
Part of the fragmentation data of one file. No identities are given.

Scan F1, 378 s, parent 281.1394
# mass/charge  Relative
189.120  10
195.134  8
219.136  28
237.150  79
238.153  12
263.125  17
281.139  100
